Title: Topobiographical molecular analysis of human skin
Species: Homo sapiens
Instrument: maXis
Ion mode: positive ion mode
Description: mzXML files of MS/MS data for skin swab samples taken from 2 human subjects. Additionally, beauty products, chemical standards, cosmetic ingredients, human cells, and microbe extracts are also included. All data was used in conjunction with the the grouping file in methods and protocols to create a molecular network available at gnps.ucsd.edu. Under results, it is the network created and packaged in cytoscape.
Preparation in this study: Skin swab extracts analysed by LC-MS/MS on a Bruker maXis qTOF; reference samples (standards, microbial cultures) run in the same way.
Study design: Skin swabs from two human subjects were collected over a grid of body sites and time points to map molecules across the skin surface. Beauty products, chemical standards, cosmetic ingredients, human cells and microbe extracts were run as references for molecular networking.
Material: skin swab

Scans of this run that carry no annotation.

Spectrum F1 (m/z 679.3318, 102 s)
105.035 (5), 160.850 (5), 252.101 (6), 278.119 (5), 337.102 (61), 338.107 (20), 339.120 (5), 348.049 (5), 365.136 (100), 366.138 (42), 367.139 (11), 456.936 (6), 506.165 (5), 510.113 (6), 530.339 (5), 551.037 (6), 569.224 (5), 601.178 (6)

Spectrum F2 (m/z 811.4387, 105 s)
110.072 (100), 113.071 (20), 136.091 (19), 138.082 (22), 168.106 (21), 183.109 (52), 194.093 (28), 222.082 (32), 239.110 (61), 268.091 (21), 270.136 (22), 298.143 (22), 308.151 (20), 414.067 (21), 468.804 (21), 508.228 (29), 628.117 (22), 695.648 (22)

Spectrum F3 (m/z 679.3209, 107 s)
163.079 (5), 189.062 (5), 207.817 (5), 337.105 (50), 338.105 (11), 365.135 (100), 366.138 (21), 367.146 (9), 376.105 (5), 391.782 (5), 419.034 (5), 438.070 (5), 524.239 (5), 563.121 (5), 570.022 (5), 589.574 (5), 674.055 (5), 676.214 (5)

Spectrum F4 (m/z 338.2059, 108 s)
99.883 (59), 110.072 (88), 156.075 (100), 157.062 (51), 195.058 (73), 203.061 (59), 206.261 (54), 218.079 (61), 250.748 (68), 256.263 (54), 295.044 (54), 298.851 (54), 319.169 (76), 327.147 (61), 332.145 (66), 335.223 (54), 335.383 (63), 336.198 (66)

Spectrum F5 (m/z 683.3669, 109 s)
108.054 (50), 110.070 (65), 139.079 (36), 183.114 (59), 265.133 (32), 285.952 (32), 336.247 (32), 337.106 (100), 338.106 (46), 341.081 (32), 360.122 (35), 365.140 (55), 366.140 (45), 393.161 (32), 424.223 (32), 494.787 (35), 603.501 (34), 677.316 (35)

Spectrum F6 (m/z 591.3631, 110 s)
216.131 (5), 220.007 (4), 249.158 (100), 250.159 (16), 257.078 (4), 261.127 (4), 309.045 (4), 341.114 (4), 365.135 (21), 366.137 (7), 471.205 (4), 478.236 (4), 539.254 (4), 548.016 (4), 551.751 (4), 552.756 (5), 583.754 (5), 584.039 (4)

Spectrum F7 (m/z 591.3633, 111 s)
179.082 (5), 185.048 (5), 197.006 (5), 249.123 (5), 249.158 (100), 250.160 (32), 251.161 (6), 267.059 (5), 337.082 (5), 365.134 (34), 386.104 (5), 424.251 (5), 426.515 (5), 434.158 (5), 563.253 (5), 577.265 (5), 583.083 (5), 585.900 (5)

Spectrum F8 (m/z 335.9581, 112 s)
98.057 (28), 110.073 (45), 112.088 (28), 129.101 (56), 171.076 (32), 212.861 (29), 226.110 (43), 235.091 (30), 253.092 (39), 270.151 (39), 280.132 (34), 281.098 (28), 286.834 (28), 318.165 (29), 331.672 (100), 331.939 (38), 332.698 (30), 334.108 (38)

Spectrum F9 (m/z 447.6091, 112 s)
126.054 (51), 129.100 (98), 132.115 (65), 154.049 (51), 169.095 (49), 182.117 (53), 186.126 (47), 189.095 (51), 196.101 (49), 249.157 (92), 253.096 (100), 280.177 (59), 295.182 (51), 302.053 (47), 307.081 (59), 441.898 (100), 442.225 (51), 445.202 (49)

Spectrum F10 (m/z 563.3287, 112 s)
129.106 (6), 144.080 (10), 163.074 (7), 203.106 (7), 217.095 (6), 249.156 (100), 250.166 (14), 337.105 (15), 338.117 (8), 374.149 (6), 409.101 (6), 411.473 (9), 447.921 (7), 448.220 (7), 523.730 (7), 557.596 (6), 560.859 (8), 560.934 (7)

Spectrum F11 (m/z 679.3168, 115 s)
220.075 (6), 295.144 (7), 333.101 (6), 337.104 (55), 338.111 (22), 365.136 (100), 366.136 (25), 367.142 (5), 459.189 (9), 495.172 (5), 553.537 (5), 577.251 (6), 604.596 (6), 609.932 (6), 615.518 (6), 666.786 (6), 669.736 (6), 677.701 (6)

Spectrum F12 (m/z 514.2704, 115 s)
110.071 (30), 148.060 (37), 235.093 (100), 267.102 (24), 307.112 (30), 310.097 (44), 326.140 (36), 346.132 (29), 409.163 (37), 440.683 (42), 440.712 (37), 485.810 (24), 496.216 (44), 505.216 (29), 505.709 (34), 506.206 (80), 508.263 (30), 512.204 (28)

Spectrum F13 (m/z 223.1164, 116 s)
91.055 (97), 93.045 (79), 107.084 (76), 117.079 (90), 132.999 (76), 133.113 (93), 144.040 (93), 151.006 (93), 152.987 (83), 155.972 (86), 161.041 (76), 163.112 (76), 167.049 (100), 178.999 (93), 185.086 (79), 189.125 (83), 197.127 (90), 201.057 (83)

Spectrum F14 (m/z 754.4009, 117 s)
267.116 (71), 271.110 (83), 341.151 (67), 411.671 (74), 454.175 (100), 482.101 (74), 505.222 (76), 552.207 (67), 553.211 (86), 597.271 (98), 635.759 (71), 655.951 (71), 657.770 (79), 662.283 (76), 663.265 (67), 680.273 (69), 686.882 (67), 703.569 (76)

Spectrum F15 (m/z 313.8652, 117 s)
91.886 (4), 105.034 (19), 118.082 (4), 149.061 (100), 150.064 (17), 151.063 (4), 216.128 (4), 220.110 (4), 221.163 (4), 221.188 (4), 233.116 (6), 235.076 (5), 266.190 (4), 267.191 (6), 294.836 (4), 295.154 (5), 311.150 (6), 312.191 (18)

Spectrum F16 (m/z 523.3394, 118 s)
125.067 (21), 129.099 (100), 169.921 (21), 184.078 (21), 186.091 (20), 192.953 (20), 204.082 (21), 213.102 (20), 226.154 (85), 266.021 (22), 280.127 (31), 304.095 (20), 321.958 (22), 331.658 (23), 337.110 (20), 366.139 (21), 448.540 (23), 482.227 (23)

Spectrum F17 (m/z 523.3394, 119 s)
82.012 (37), 129.100 (100), 143.084 (38), 197.090 (54), 226.156 (89), 253.099 (38), 265.104 (60), 267.017 (43), 303.085 (55), 337.103 (51), 341.227 (55), 365.128 (72), 386.171 (42), 427.193 (40), 446.168 (43), 452.951 (42), 507.497 (38), 515.928 (38)

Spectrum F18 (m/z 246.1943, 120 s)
101.063 (53), 107.049 (43), 109.085 (45), 111.036 (47), 123.040 (47), 123.120 (45), 130.087 (43), 130.107 (57), 137.065 (53), 139.048 (51), 145.101 (45), 163.076 (43), 182.160 (43), 187.097 (100), 199.177 (59), 219.102 (47), 227.025 (47), 229.108 (49)

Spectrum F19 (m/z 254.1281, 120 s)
91.054 (20), 119.049 (14), 121.101 (6), 123.044 (6), 136.075 (100), 137.079 (9), 137.128 (6), 147.043 (8), 163.075 (10), 165.019 (6), 165.055 (10), 166.054 (10), 182.081 (13), 195.099 (6), 208.097 (83), 209.100 (10), 218.087 (6), 219.208 (7)

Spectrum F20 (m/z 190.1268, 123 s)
118.086 (11), 142.120 (2), 144.102 (100), 145.104 (13), 170.062 (2), 172.097 (3), 188.072 (4)

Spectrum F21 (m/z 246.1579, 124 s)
104.034 (9), 108.083 (7), 115.116 (6), 132.029 (100), 133.038 (7), 151.045 (7), 171.108 (6), 177.092 (7), 185.113 (7), 200.128 (12), 201.133 (12), 202.096 (7), 204.057 (9), 204.076 (6), 208.145 (7), 211.098 (7), 217.123 (8), 221.049 (7)

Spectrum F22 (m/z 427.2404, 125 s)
105.073 (13), 107.132 (10), 109.062 (16), 120.086 (11), 142.075 (17), 175.110 (10), 197.090 (10), 201.129 (14), 223.153 (10), 225.072 (20), 229.121 (19), 247.135 (25), 265.143 (100), 266.146 (38), 300.265 (11), 356.205 (10), 389.177 (11), 427.240 (11)

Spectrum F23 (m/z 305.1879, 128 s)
94.043 (8), 105.033 (8), 122.037 (13), 123.044 (29), 129.101 (16), 137.060 (100), 138.063 (27), 139.084 (8), 140.987 (7), 148.055 (8), 151.074 (8), 161.059 (8), 186.122 (11), 200.069 (8), 200.142 (7), 205.080 (8), 244.146 (13), 294.198 (8)

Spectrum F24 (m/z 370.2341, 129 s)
95.064 (30), 105.069 (27), 109.102 (26), 110.069 (68), 112.052 (26), 128.085 (26), 136.068 (27), 171.103 (41), 172.106 (27), 192.111 (28), 201.127 (35), 203.047 (31), 213.096 (30), 223.094 (100), 309.098 (27), 324.248 (31), 345.014 (27), 365.226 (31)

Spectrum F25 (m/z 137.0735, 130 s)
94.041 (49), 111.044 (45), 112.047 (100), 113.037 (57), 115.001 (36), 121.051 (49), 122.037 (87), 122.075 (43), 129.016 (43), 129.039 (51)

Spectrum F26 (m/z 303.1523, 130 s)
94.042 (14), 110.074 (5), 110.149 (4), 117.040 (5), 122.036 (12), 123.039 (4), 135.049 (5), 137.060 (100), 138.062 (17), 152.062 (7), 153.058 (5), 161.092 (5), 169.063 (6), 193.057 (9), 222.165 (5), 283.028 (6), 285.278 (6), 301.118 (6)

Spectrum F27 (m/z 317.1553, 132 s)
105.033 (43), 149.059 (100), 150.063 (15), 152.046 (14), 159.112 (11), 163.042 (12), 163.079 (9), 167.033 (12), 167.069 (13), 171.099 (44), 176.080 (11), 177.054 (11), 179.035 (11), 191.033 (11), 197.081 (22), 251.088 (20), 263.092 (53), 281.105 (9)

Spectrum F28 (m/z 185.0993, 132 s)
97.966 (11), 105.033 (8), 107.014 (7), 110.037 (8), 111.041 (15), 115.037 (7), 123.081 (12), 125.061 (41), 127.074 (7), 137.100 (7), 141.093 (12), 149.093 (7), 151.079 (12), 153.055 (100), 154.061 (46), 167.133 (7), 169.089 (10), 179.167 (9)

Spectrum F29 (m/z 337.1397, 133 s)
110.072 (60), 120.073 (56), 140.089 (71), 153.078 (56), 167.082 (56), 169.968 (51), 171.040 (84), 181.101 (53), 188.070 (100), 189.078 (93), 203.055 (53), 209.083 (53), 247.081 (69), 279.108 (56), 305.125 (51), 307.042 (56), 314.113 (56), 327.190 (60)

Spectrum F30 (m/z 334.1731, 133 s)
105.035 (21), 118.064 (30), 122.036 (18), 130.048 (9), 132.083 (9), 137.059 (58), 146.061 (19), 149.059 (34), 167.070 (83), 168.073 (12), 188.071 (100), 189.073 (18), 205.097 (38), 206.104 (14), 271.099 (15), 283.094 (12), 303.122 (16), 317.112 (16)

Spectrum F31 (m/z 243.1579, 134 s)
129.066 (22), 132.101 (54), 133.104 (9), 150.101 (4), 163.003 (4), 164.086 (4), 167.105 (10), 169.134 (6), 171.069 (5), 183.095 (4), 186.077 (4), 196.184 (4), 197.127 (100), 198.129 (17), 199.142 (8), 202.150 (4), 217.085 (4), 225.126 (5)

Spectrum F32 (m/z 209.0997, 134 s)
89.040 (46), 95.054 (38), 105.036 (52), 121.967 (38), 125.981 (34), 135.006 (39), 135.045 (34), 148.016 (39), 149.063 (51), 150.099 (34), 163.114 (32), 166.064 (69), 178.064 (85), 181.089 (54), 187.074 (37), 192.103 (52), 193.119 (34), 194.056 (100)

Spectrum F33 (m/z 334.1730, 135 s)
91.057 (16), 105.034 (84), 118.066 (27), 132.081 (16), 137.057 (35), 146.062 (16), 149.061 (76), 150.062 (47), 152.098 (16), 167.071 (37), 188.071 (100), 189.073 (24), 198.063 (21), 205.096 (84), 206.100 (22), 303.120 (19), 306.966 (17), 317.113 (22)

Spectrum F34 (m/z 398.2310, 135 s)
91.061 (17), 105.071 (17), 110.073 (18), 167.072 (68), 196.962 (21), 197.132 (19), 204.085 (16), 209.080 (100), 215.138 (27), 240.145 (17), 252.082 (16), 252.986 (17), 290.184 (17), 337.182 (33), 338.167 (23), 352.187 (54), 352.227 (17), 379.193 (19)

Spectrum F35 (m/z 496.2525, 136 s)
125.060 (18), 139.043 (8), 153.055 (16), 154.062 (21), 185.081 (100), 186.085 (11), 197.079 (10), 209.080 (28), 227.091 (30), 228.090 (9), 281.101 (21), 299.115 (9), 309.128 (8), 311.106 (12), 317.120 (13), 318.126 (11), 347.134 (16), 453.129 (11)

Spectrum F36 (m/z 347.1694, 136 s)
110.036 (16), 125.058 (14), 139.039 (11), 153.055 (27), 154.063 (10), 176.103 (11), 183.084 (9), 185.080 (100), 186.085 (16), 187.108 (56), 211.074 (31), 212.081 (10), 215.070 (11), 215.107 (14), 253.085 (15), 269.116 (15), 293.118 (13), 312.122 (10)

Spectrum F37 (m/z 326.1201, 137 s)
82.978 (30), 121.056 (37), 123.045 (32), 132.043 (32), 133.086 (51), 156.039 (34), 164.076 (33), 175.066 (33), 177.111 (100), 197.079 (32), 200.074 (30), 228.105 (41), 229.077 (35), 236.178 (35), 273.118 (34), 273.167 (33), 285.275 (46), 307.127 (34)

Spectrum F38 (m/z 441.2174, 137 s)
97.081 (55), 111.042 (55), 120.071 (55), 130.055 (68), 131.050 (59), 139.039 (68), 195.036 (55), 233.070 (55), 236.117 (57), 239.105 (59), 245.079 (57), 257.120 (70), 282.279 (52), 291.157 (55), 303.094 (52), 335.111 (55), 340.083 (100), 439.205 (55)

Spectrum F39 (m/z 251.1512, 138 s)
129.057 (12), 135.084 (11), 143.117 (12), 154.180 (11), 156.082 (11), 175.118 (12), 182.101 (11), 187.074 (11), 189.079 (12), 194.084 (11), 195.108 (14), 197.083 (12), 205.134 (17), 212.072 (11), 215.113 (19), 216.119 (17), 233.128 (100), 235.050 (14)

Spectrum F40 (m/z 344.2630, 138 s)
105.033 (34), 128.984 (7), 130.052 (7), 133.086 (61), 134.089 (9), 163.075 (100), 164.076 (12), 177.112 (36), 178.113 (8), 185.086 (8), 195.121 (11), 221.133 (8), 239.152 (10), 265.167 (9), 283.182 (9), 327.203 (65), 328.206 (20), 329.177 (11)

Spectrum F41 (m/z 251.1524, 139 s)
108.056 (68), 111.080 (94), 118.064 (65), 121.077 (74), 151.124 (68), 158.035 (76), 173.103 (65), 184.051 (71), 184.127 (74), 188.016 (79), 193.063 (65), 193.121 (65), 213.267 (76), 218.887 (65), 232.071 (100), 234.092 (79), 234.135 (65), 235.154 (88)

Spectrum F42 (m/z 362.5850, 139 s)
100.109 (19), 105.033 (68), 106.038 (19), 115.086 (19), 129.101 (36), 140.035 (19), 163.075 (100), 164.074 (43), 171.107 (19), 231.136 (19), 232.107 (24), 251.085 (20), 272.139 (23), 324.065 (19), 343.156 (28), 343.206 (22), 345.133 (22), 360.214 (50)

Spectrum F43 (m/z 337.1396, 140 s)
91.055 (74), 113.033 (77), 123.085 (65), 129.102 (100), 132.099 (68), 144.086 (87), 147.052 (65), 156.069 (77), 197.101 (87), 215.089 (81), 240.080 (71), 242.146 (74), 243.137 (81), 271.150 (84), 292.108 (74), 297.069 (77), 311.062 (68), 335.107 (74)

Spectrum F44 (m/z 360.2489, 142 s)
105.032 (20), 137.111 (7), 146.101 (7), 159.117 (10), 163.076 (100), 164.078 (11), 165.058 (6), 171.113 (7), 183.009 (6), 197.018 (6), 229.118 (13), 250.086 (7), 255.055 (6), 258.157 (7), 284.143 (7), 303.118 (7), 313.112 (9), 343.194 (6)

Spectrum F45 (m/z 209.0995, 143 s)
91.054 (33), 96.090 (32), 105.035 (52), 121.102 (39), 123.080 (47), 143.065 (39), 147.116 (33), 149.060 (81), 149.095 (100), 151.075 (51), 153.054 (47), 161.097 (53), 165.125 (49), 188.073 (35), 189.125 (45), 191.122 (65), 207.100 (32), 207.137 (53)

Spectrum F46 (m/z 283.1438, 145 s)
111.080 (18), 120.077 (16), 155.104 (17), 164.086 (18), 175.026 (16), 176.122 (16), 182.090 (18), 205.120 (16), 211.096 (17), 213.017 (16), 221.123 (18), 225.108 (17), 264.140 (22), 265.141 (45), 268.058 (17), 277.034 (16), 281.139 (100), 281.228 (18)

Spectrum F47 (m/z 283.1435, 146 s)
105.030 (21), 109.052 (23), 109.075 (25), 134.065 (22), 145.102 (21), 149.060 (22), 170.045 (22), 221.123 (27), 231.030 (26), 244.113 (25), 247.240 (32), 249.144 (31), 265.139 (84), 267.111 (21), 268.071 (24), 273.131 (21), 281.099 (50), 281.140 (100)

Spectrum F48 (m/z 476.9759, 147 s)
107.049 (26), 129.103 (73), 134.042 (74), 143.119 (60), 171.112 (100), 186.124 (75), 228.133 (35), 245.080 (33), 263.083 (27), 275.172 (27), 281.206 (35), 372.182 (32), 387.876 (28), 388.961 (28), 396.248 (40), 414.228 (35), 471.254 (30), 475.252 (33)

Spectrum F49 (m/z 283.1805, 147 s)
93.068 (35), 105.037 (32), 119.088 (32), 125.134 (37), 141.055 (31), 163.074 (28), 164.147 (28), 181.056 (28), 209.116 (31), 215.033 (35), 224.122 (67), 245.222 (29), 265.144 (93), 267.121 (51), 267.153 (48), 275.073 (29), 281.132 (100), 281.169 (41)

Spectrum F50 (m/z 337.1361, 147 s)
93.043 (60), 121.040 (100), 139.048 (66), 154.160 (49), 181.048 (68), 193.121 (49), 211.144 (53), 233.114 (51), 237.016 (53), 245.072 (49), 255.096 (49), 280.085 (51), 285.122 (49), 309.042 (49), 311.069 (53), 319.158 (83), 321.146 (83), 335.156 (94)

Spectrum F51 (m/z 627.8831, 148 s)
110.074 (33), 186.042 (14), 228.132 (15), 229.112 (22), 253.095 (30), 265.141 (31), 283.153 (100), 284.155 (22), 311.144 (15), 352.161 (16), 365.136 (30), 366.133 (19), 371.189 (15), 447.929 (14), 480.223 (18), 503.785 (20), 529.299 (21), 595.276 (17)

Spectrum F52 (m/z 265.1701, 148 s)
103.055 (22), 105.069 (30), 111.044 (58), 115.054 (23), 128.062 (22), 130.075 (20), 145.062 (21), 145.101 (23), 147.079 (21), 159.080 (32), 173.101 (23), 175.072 (30), 193.086 (100), 197.093 (23), 211.116 (26), 229.123 (38), 236.087 (23), 247.133 (46)

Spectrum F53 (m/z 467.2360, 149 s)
95.087 (58), 106.072 (60), 153.129 (90), 156.064 (58), 163.043 (58), 176.087 (60), 181.047 (58), 184.065 (60), 208.009 (58), 223.161 (65), 225.138 (75), 229.042 (58), 233.171 (60), 271.110 (100), 283.158 (63), 337.110 (60), 383.658 (63), 403.142 (63)

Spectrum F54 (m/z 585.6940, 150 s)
129.102 (100), 159.113 (38), 163.076 (38), 171.075 (41), 186.122 (42), 187.110 (62), 189.086 (64), 221.074 (39), 244.131 (38), 253.100 (41), 281.140 (39), 283.146 (37), 337.105 (45), 466.754 (40), 480.224 (62), 482.243 (44), 491.249 (48), 580.290 (42)

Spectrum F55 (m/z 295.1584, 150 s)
93.043 (22), 121.040 (54), 139.049 (100), 143.094 (44), 156.126 (25), 157.124 (22), 164.106 (23), 193.130 (23), 203.068 (34), 217.123 (29), 223.049 (24), 232.283 (25), 246.119 (24), 249.136 (22), 251.139 (38), 276.152 (22), 277.117 (63), 277.340 (28)

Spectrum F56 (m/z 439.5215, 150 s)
106.049 (28), 110.073 (24), 126.053 (23), 129.101 (21), 187.105 (26), 221.075 (35), 244.129 (23), 263.144 (20), 276.166 (20), 280.125 (27), 430.470 (43), 430.722 (100), 430.964 (44), 431.223 (27), 434.972 (43), 435.223 (90), 435.474 (58), 437.203 (28)

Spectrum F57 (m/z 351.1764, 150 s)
107.050 (100), 110.977 (71), 123.052 (63), 147.038 (89), 160.094 (58), 185.048 (61), 186.091 (74), 205.120 (71), 237.104 (63), 246.101 (79), 265.223 (58), 269.189 (58), 277.125 (68), 290.143 (68), 295.130 (68), 323.128 (66), 335.150 (61), 349.197 (66)

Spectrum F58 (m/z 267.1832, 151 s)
96.991 (31), 119.018 (30), 123.076 (34), 129.077 (49), 153.090 (47), 161.077 (30), 179.115 (31), 193.089 (30), 194.966 (30), 195.093 (31), 202.028 (33), 202.095 (31), 209.114 (82), 210.121 (42), 218.934 (31), 221.028 (30), 245.054 (33), 265.137 (100)

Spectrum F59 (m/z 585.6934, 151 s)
186.126 (45), 187.105 (66), 199.075 (100), 250.084 (77), 267.156 (50), 298.135 (60), 323.156 (95), 325.140 (61), 325.157 (65), 337.108 (48), 352.160 (61), 365.133 (55), 365.207 (52), 426.146 (50), 444.749 (47), 501.011 (52), 504.314 (48), 556.840 (47)

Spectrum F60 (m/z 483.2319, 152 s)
107.050 (74), 113.071 (47), 165.076 (50), 175.117 (41), 176.986 (41), 178.109 (41), 223.070 (41), 250.078 (69), 255.136 (67), 257.050 (43), 267.156 (50), 323.141 (45), 337.102 (50), 376.128 (84), 432.250 (41), 447.319 (43), 480.172 (83), 480.678 (100)

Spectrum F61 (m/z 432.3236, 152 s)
133.087 (37), 134.089 (3), 151.039 (3), 175.094 (5), 177.111 (27), 178.115 (3), 221.138 (10), 239.148 (2), 265.162 (6), 303.087 (3), 327.194 (5), 353.214 (2), 371.221 (11), 385.077 (2), 415.253 (100), 416.257 (23), 417.254 (6), 428.221 (2)

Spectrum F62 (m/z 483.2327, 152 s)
123.042 (43), 137.060 (100), 181.075 (50), 237.097 (50), 250.084 (61), 255.129 (64), 257.145 (45), 285.117 (52), 289.121 (46), 303.204 (48), 315.121 (55), 316.134 (61), 318.143 (75), 319.059 (55), 333.692 (52), 356.182 (45), 365.192 (48), 481.196 (66)

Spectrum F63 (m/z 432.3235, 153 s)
79.908 (11), 117.071 (14), 133.085 (14), 177.110 (23), 221.136 (14), 226.101 (18), 245.181 (12), 257.094 (12), 283.142 (19), 309.192 (15), 381.193 (12), 397.240 (13), 412.203 (17), 415.254 (100), 416.250 (12), 417.264 (22), 429.205 (12), 430.211 (15)

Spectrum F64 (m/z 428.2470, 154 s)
98.984 (14), 104.106 (49), 115.054 (14), 124.999 (45), 133.086 (23), 165.093 (16), 167.102 (14), 184.075 (100), 213.160 (16), 226.103 (66), 244.120 (14), 247.144 (18), 278.102 (18), 349.134 (16), 367.171 (21), 368.734 (16), 410.189 (31), 415.250 (29)

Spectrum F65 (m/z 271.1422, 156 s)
141.055 (52), 144.055 (46), 158.999 (48), 165.075 (50), 167.105 (50), 168.109 (48), 181.048 (48), 184.084 (54), 196.098 (52), 211.008 (60), 220.107 (50), 229.016 (80), 237.114 (46), 247.025 (100), 249.063 (46), 253.102 (46), 253.125 (48), 266.014 (46)

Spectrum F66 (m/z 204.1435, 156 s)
102.057 (7), 121.106 (7), 132.099 (23), 139.072 (6), 143.106 (38), 144.111 (8), 145.950 (7), 147.096 (7), 147.122 (7), 158.117 (100), 159.121 (14), 161.079 (8), 168.106 (8), 183.033 (7), 188.106 (7), 195.033 (16), 201.074 (7), 202.181 (22)

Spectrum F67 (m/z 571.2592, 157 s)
151.040 (10), 167.071 (7), 181.050 (100), 182.056 (13), 199.057 (19), 211.096 (9), 235.094 (11), 241.078 (8), 253.017 (7), 283.157 (10), 295.117 (8), 319.116 (13), 320.117 (8), 337.107 (12), 343.104 (47), 344.103 (14), 387.134 (8), 569.195 (11)

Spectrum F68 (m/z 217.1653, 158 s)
97.063 (23), 97.102 (66), 105.035 (24), 107.086 (57), 125.096 (100), 135.051 (27), 147.080 (24), 153.088 (24), 155.103 (30), 156.106 (24), 163.038 (29), 167.043 (25), 183.102 (42), 191.052 (25), 195.047 (27), 196.087 (26), 201.146 (31), 215.060 (29)

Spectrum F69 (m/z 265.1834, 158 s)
76.980 (16), 94.888 (15), 95.062 (15), 116.062 (25), 131.049 (17), 145.065 (23), 146.058 (15), 202.056 (16), 205.084 (33), 207.100 (71), 217.085 (37), 219.082 (16), 229.136 (17), 230.133 (16), 231.142 (18), 247.144 (100), 248.144 (28), 249.142 (25)

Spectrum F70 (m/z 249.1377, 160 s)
115.054 (59), 116.061 (37), 128.061 (41), 129.070 (25), 131.046 (15), 131.084 (17), 141.070 (28), 144.056 (23), 145.062 (18), 159.080 (35), 187.075 (100), 189.090 (35), 199.074 (18), 204.078 (39), 216.077 (21), 219.104 (20), 221.116 (32), 231.102 (36)

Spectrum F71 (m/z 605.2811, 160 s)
133.035 (23), 199.059 (24), 249.112 (54), 250.114 (50), 251.118 (45), 265.142 (30), 293.128 (28), 337.107 (23), 365.137 (65), 366.137 (28), 422.218 (26), 443.234 (55), 444.225 (26), 462.125 (26), 602.215 (49), 602.713 (74), 603.215 (100), 603.718 (26)

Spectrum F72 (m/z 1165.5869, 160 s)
219.101 (4), 221.119 (3), 231.106 (2), 233.115 (5), 237.112 (4), 249.112 (100), 250.115 (22), 251.125 (7), 267.122 (64), 268.126 (12), 411.169 (3), 417.149 (2), 421.183 (9), 422.188 (3), 841.369 (3), 893.323 (2)

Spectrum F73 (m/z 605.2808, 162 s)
167.066 (59), 181.047 (45), 219.043 (41), 235.097 (38), 249.115 (100), 251.120 (39), 261.159 (59), 267.157 (57), 291.122 (48), 337.103 (87), 365.135 (78), 389.059 (42), 405.180 (64), 406.195 (39), 424.213 (57), 570.905 (42), 595.304 (39), 602.720 (39)

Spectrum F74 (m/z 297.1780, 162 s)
109.060 (3), 121.040 (6), 123.079 (3), 131.043 (4), 159.094 (3), 159.137 (3), 163.987 (3), 181.048 (5), 205.163 (5), 225.093 (4), 236.184 (3), 257.246 (5), 259.113 (5), 273.177 (3), 277.118 (100), 278.120 (22), 279.127 (6), 295.130 (32)
